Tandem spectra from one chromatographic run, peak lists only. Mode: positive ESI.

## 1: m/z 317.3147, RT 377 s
89.057:38 180.910:5 199.949:32 256.073:22 256.997:14 315.119:20 315.182:25 315.229:100

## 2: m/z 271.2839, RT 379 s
98.082:85 112.969:36 135.011:98 160.987:53 169.157:60 169.188:62 190.000:66 211.092:100 226.279:75 237.226:57 268.801:47

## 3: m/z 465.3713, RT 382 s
241.957:14 248.723:13 267.198:15 283.106:14 354.028:15 366.151:13 385.293:100 386.297:49 387.303:24 407.205:16 415.202:14 442.163:13 442.192:16 463.315:13

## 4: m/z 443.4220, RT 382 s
127.146:19 195.120:42 224.935:15 251.155:14 257.092:18 257.246:14 341.064:14 363.308:100 364.306:27 365.310:18 365.375:21 405.308:18 424.690:13 441.293:13

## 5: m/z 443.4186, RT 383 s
111.036:18 134.063:14 140.026:18 175.201:14 195.120:30 255.157:14 257.179:14 310.319:21 323.245:17 363.307:100 366.315:14 419.164:17 423.129:15 441.275:17

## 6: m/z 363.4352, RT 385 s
139.877:63 153.081:76 190.079:75 195.119:64 217.058:63 239.121:61 251.082:75 257.249:93 270.153:100 278.169:76 301.148:73 302.161:78 321.123:69 329.240:81

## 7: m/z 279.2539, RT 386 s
111.112:18 121.035:9 148.948:21 149.020:100 149.080:6 194.930:15 207.082:15 221.220:17 237.137:15 245.230:10

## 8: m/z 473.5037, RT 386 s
129.166:65 235.055:80 311.326:74 377.887:64 386.174:71 390.150:65 395.683:87 399.194:74 416.188:64 428.879:68 431.235:65 434.128:65 451.144:100 455.308:74

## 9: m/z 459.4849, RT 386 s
205.048:73 278.849:69 298.282:92 313.105:98 349.158:65 351.147:94 363.297:100 375.157:67 376.171:92 391.188:71 399.023:63 440.306:71 456.269:79 457.231:79

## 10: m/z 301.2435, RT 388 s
78.887:20 133.058:74 157.187:58 168.870:94 201.968:52 204.092:76 214.087:100 242.806:58 245.080:82 254.997:44 266.753:82 298.705:18 299.059:100 299.211:46

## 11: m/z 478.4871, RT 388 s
183.833:28 201.155:23 225.816:20 285.146:23 300.162:20 364.204:28 375.169:30 384.975:22 390.196:28 413.990:20 420.253:33 434.257:100 441.756:20 449.282:38

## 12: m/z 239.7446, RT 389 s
126.969:65 135.102:61 151.078:70 154.107:62 155.076:77 159.099:83 167.072:100 196.096:97 196.941:65 199.147:51 218.129:85 223.168:65 225.143:71 230.118:73

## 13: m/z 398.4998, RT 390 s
120.061:25 134.995:28 151.108:26 153.086:29 228.991:31 309.269:100 310.276:29 315.013:31 319.148:28 353.788:31 355.178:32 376.268:37 384.285:29 396.282:29

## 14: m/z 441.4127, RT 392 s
139.149:65 142.056:55 146.817:54 186.123:62 307.089:55 315.307:52 326.308:51 340.317:52 372.149:57 408.837:59 421.744:88 431.773:60 439.156:55 439.254:100

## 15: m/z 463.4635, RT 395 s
93.113:67 126.969:69 127.036:88 145.926:66 215.085:80 218.071:80 293.733:97 315.225:66 341.020:72 364.216:83 401.153:69 431.715:81 440.327:100 461.281:92

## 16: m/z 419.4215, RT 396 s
113.092:25 130.107:22 133.978:21 206.161:25 284.261:43 284.304:28 310.947:25 311.214:28 325.191:25 380.767:27 384.336:30 416.380:27 417.146:23 417.376:100

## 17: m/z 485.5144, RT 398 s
177.112:28 187.145:32 209.110:35 291.234:39 335.257:30 359.202:100 360.207:41 383.041:33 407.189:36 446.272:30 447.774:27 453.244:30 480.756:27 483.222:31

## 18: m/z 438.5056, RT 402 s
145.103:82 149.087:78 265.250:75 268.263:73 279.694:94 288.927:90 323.295:94 323.832:75 349.914:75 353.182:76 353.908:100 379.165:92 402.248:88 402.756:80

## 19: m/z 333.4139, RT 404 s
126.129:100 127.143:43 145.011:72 151.113:72 152.095:34 177.002:63 241.146:48 242.756:9 331.094:49

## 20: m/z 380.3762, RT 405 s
177.110:28 201.025:25 209.053:31 259.247:35 303.227:28 339.148:31 340.883:32 341.215:95 341.710:37 342.198:36 359.222:100 363.194:34 369.253:32 378.176:34

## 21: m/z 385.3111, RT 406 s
94.863:41 208.254:33 235.861:40 240.304:33 244.996:33 279.864:33 297.280:54 299.156:34 332.991:47 337.055:37 345.228:36 360.221:100 382.706:37 383.314:33

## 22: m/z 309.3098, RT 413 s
164.016:100 178.801:60 198.976:11 205.108:72 207.099:63 259.859:72 260.948:70 276.803:58

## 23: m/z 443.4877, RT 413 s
146.080:57 175.151:45 207.162:41 249.857:43 257.092:62 277.098:52 299.238:47 309.272:100 310.281:49 352.984:47 363.331:44 383.957:55 386.229:68 441.313:44

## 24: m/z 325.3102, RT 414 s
135.004:54 158.936:49 189.994:49 210.099:52 214.908:54 243.802:43 269.132:47 275.246:48 277.990:53 282.162:61 297.153:49 303.283:43 314.099:48 323.264:100

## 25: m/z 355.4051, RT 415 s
99.056:77 113.077:100 123.117:75 169.043:82 227.124:90 231.869:90 288.917:62 313.288:79 313.996:77 331.296:72 340.380:62 352.905:82 353.256:72 353.334:72

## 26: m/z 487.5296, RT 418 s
128.956:76 146.092:58 177.118:95 192.096:68 283.259:59 364.196:67 365.162:58 412.207:60 420.995:58 447.162:62 457.229:58 464.285:60 479.260:62 485.274:100

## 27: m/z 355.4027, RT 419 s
84.033:45 175.892:46 193.159:53 213.045:51 239.238:54 272.332:58 293.930:51 295.273:61 309.153:54 320.382:48 331.297:100 337.837:47 338.335:52 352.651:55

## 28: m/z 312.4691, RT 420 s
103.046:69 199.089:93 211.124:32 225.066:68 242.787:75 249.134:41 258.249:49 264.900:100 273.055:53 299.824:61 303.265:63 309.045:71 310.347:64 310.757:54

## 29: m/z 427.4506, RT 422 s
95.860:44 115.039:58 130.975:47 142.937:51 147.933:56 153.081:61 177.108:52 198.085:51 302.718:46 309.287:62 311.292:100 313.239:52 347.313:46 367.191:49

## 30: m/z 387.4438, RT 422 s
125.123:55 131.000:43 287.174:37 297.279:34 298.193:43 302.202:38 303.979:35 331.917:37 334.652:41 349.177:42 369.238:45 385.182:35 385.287:100 385.361:53

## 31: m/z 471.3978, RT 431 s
121.009:77 134.014:67 142.935:67 177.105:72 225.753:64 270.916:83 270.975:67 354.923:64 388.230:69 390.299:73 410.770:59 411.032:81 465.925:78 469.307:100

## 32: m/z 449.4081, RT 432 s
253.110:8 283.169:7 317.139:6 337.947:7 350.234:6 369.293:100 370.297:23 371.295:7 402.245:7 416.248:7 422.237:9 446.310:8 446.390:7 447.113:6

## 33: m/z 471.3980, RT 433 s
142.932:49 203.180:48 267.950:73 273.951:52 275.180:49 291.224:53 333.942:48 372.118:49 391.340:100 392.345:52 413.371:60 457.361:51 469.393:68 469.447:74

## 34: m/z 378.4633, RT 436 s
192.110:41 196.124:82 271.270:77 280.194:93 281.985:86 296.269:82 302.355:73 321.248:86 324.187:89 341.012:89 341.119:68 356.289:100 374.456:45 378.464:30

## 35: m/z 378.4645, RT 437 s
223.142:96 276.923:65 289.252:86 293.170:75 296.269:57 304.014:82 309.983:92 321.330:76 337.180:86 356.736:55 368.241:76 373.860:33 375.111:100

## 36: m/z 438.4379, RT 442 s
107.959:73 130.102:77 178.908:97 187.106:100 200.123:93 262.258:80 313.291:82 337.110:83 354.147:80 397.728:82 402.193:73 409.243:70 435.343:70 435.813:73

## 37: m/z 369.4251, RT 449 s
97.067:93 116.963:54 141.161:100 161.086:76 219.053:76 227.902:54 241.116:80 264.813:59 269.176:61 328.259:49 333.169:44 337.264:100 367.165:64 367.378:63

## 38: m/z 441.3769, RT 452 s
142.936:68 173.079:100 188.095:83 264.246:77 267.055:75 321.968:77 361.335:67 372.971:73 376.881:73 382.305:77 394.670:70 406.273:62 418.255:72 423.329:65

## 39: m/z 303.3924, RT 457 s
109.099:66 121.088:52 135.007:76 171.101:88 244.984:44 246.185:12 280.703:100 285.279:54 301.116:76

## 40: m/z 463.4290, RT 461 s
124.073:12 168.144:15 212.202:12 212.761:14 220.132:10 308.804:10 370.340:10 383.311:100 383.821:10 384.318:43 386.735:10 388.239:12 408.379:11 445.311:9

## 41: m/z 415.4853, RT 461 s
162.176:44 280.277:25 283.260:25 299.187:31 304.994:29 311.751:32 311.871:25 339.280:19 348.992:22 351.670:27 413.285:48 413.321:100 413.376:27 413.416:32

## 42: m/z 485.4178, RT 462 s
109.051:54 133.012:100 139.072:60 141.111:77 177.999:57 246.863:63 286.087:62 425.191:63 437.210:58 446.840:85 447.278:51 469.368:62 471.837:52 483.386:68

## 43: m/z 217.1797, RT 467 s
99.060:73 111.139:59 125.870:100 129.909:32 150.922:68 161.844:46 179.161:39 181.220:61 203.876:11 208.145:18 212.010:59

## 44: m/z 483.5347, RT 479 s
173.792:57 191.181:46 227.128:100 240.245:48 365.439:48 367.362:45 421.681:57 441.154:50 452.235:48 452.342:47 452.812:66 481.256:75 481.293:81 481.355:75

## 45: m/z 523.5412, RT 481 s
139.920:22 163.109:23 167.046:22 193.128:25 254.127:24 257.092:23 339.287:22 381.299:51 382.310:22 411.250:21 442.292:20 521.217:22 521.290:21 521.343:100

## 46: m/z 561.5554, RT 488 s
148.129:42 233.116:46 248.140:43 254.270:44 279.924:49 311.309:42 320.176:60 343.733:61 550.365:65 551.374:57 555.362:51 558.880:52 559.363:100 559.394:44

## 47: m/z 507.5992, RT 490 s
127.147:32 133.085:74 141.165:27 155.813:30 190.818:24 193.220:27 195.123:34 221.129:37 283.172:100 284.174:34 313.308:48 313.341:29 344.187:25 357.324:53

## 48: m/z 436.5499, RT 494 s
123.084:22 173.085:17 177.108:18 187.148:15 195.127:22 199.126:21 341.255:15 357.334:19 376.338:16 391.929:18 411.659:16 419.206:17 419.370:100 420.375:32

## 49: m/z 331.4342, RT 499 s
107.072:59 111.110:100 113.126:78 141.137:53 197.223:47 226.795:63 233.083:64 255.271:68 260.062:66 261.122:56 329.074:59 329.110:68 329.236:61 329.829:15

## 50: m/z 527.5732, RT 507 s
244.144:33 255.926:37 256.997:33 305.358:40 321.880:30 341.302:36 416.220:31 479.809:30 486.334:39 524.348:28 525.205:39 525.328:100 525.363:33 525.871:30

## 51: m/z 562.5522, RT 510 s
85.071:8 127.971:7 174.097:7 254.290:8 322.177:7 423.928:7 475.331:7 532.356:100 532.859:50 533.365:16 551.898:7 554.434:8 559.304:8 559.383:8

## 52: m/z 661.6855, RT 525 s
174.935:56 226.954:58 237.266:51 255.977:50 312.704:51 382.975:59 456.849:53 525.219:64 620.039:80 641.371:77 646.440:53 652.378:55 658.904:66 659.494:100

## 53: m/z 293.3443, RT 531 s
80.961:13 102.088:13 103.913:11 117.099:17 131.922:11 158.965:21 160.132:100 161.131:17 209.123:13 218.909:12 221.102:13 226.946:12 273.221:16 274.211:11

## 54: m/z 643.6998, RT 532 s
96.856:61 110.122:67 138.130:66 158.966:69 189.033:69 201.008:81 217.096:79 274.175:56 293.212:63 508.891:69 511.309:73 535.194:57 640.439:59 641.453:100

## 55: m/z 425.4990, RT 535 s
149.049:70 211.145:64 212.028:58 215.265:54 268.088:55 288.151:69 299.336:54 299.890:91 357.143:61 357.715:57 385.945:58 410.425:72 413.385:61 423.208:100

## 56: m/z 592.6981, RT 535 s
184.106:34 200.101:26 201.113:32 253.057:32 271.071:27 347.159:28 381.331:45 509.291:26 525.298:31 583.937:37 585.443:63 589.444:100 590.396:35 590.457:36

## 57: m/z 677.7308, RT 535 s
81.996:53 132.987:45 134.997:69 215.087:59 259.117:47 266.224:54 270.977:82 303.145:100 349.934:55 388.938:48 406.950:56 413.328:47 670.030:70 675.460:92

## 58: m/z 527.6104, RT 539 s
117.960:41 127.861:34 135.003:33 175.128:41 226.912:48 226.954:36 227.950:34 265.964:34 324.818:39 336.917:41 395.249:58 496.889:36 525.291:100 525.358:37

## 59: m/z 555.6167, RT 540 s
213.043:68 282.892:75 287.145:97 312.993:65 353.074:72 353.149:90 354.894:63 384.824:65 421.123:74 489.905:67 510.203:67 525.325:100 553.265:72 553.307:67

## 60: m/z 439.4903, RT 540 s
135.000:24 174.024:28 193.171:35 226.955:31 242.159:24 247.836:27 260.043:24 307.076:20 325.920:27 422.349:24 433.201:27 437.231:100 437.361:27 437.436:33

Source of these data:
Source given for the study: Homo sapiens
Mass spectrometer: maXis
Data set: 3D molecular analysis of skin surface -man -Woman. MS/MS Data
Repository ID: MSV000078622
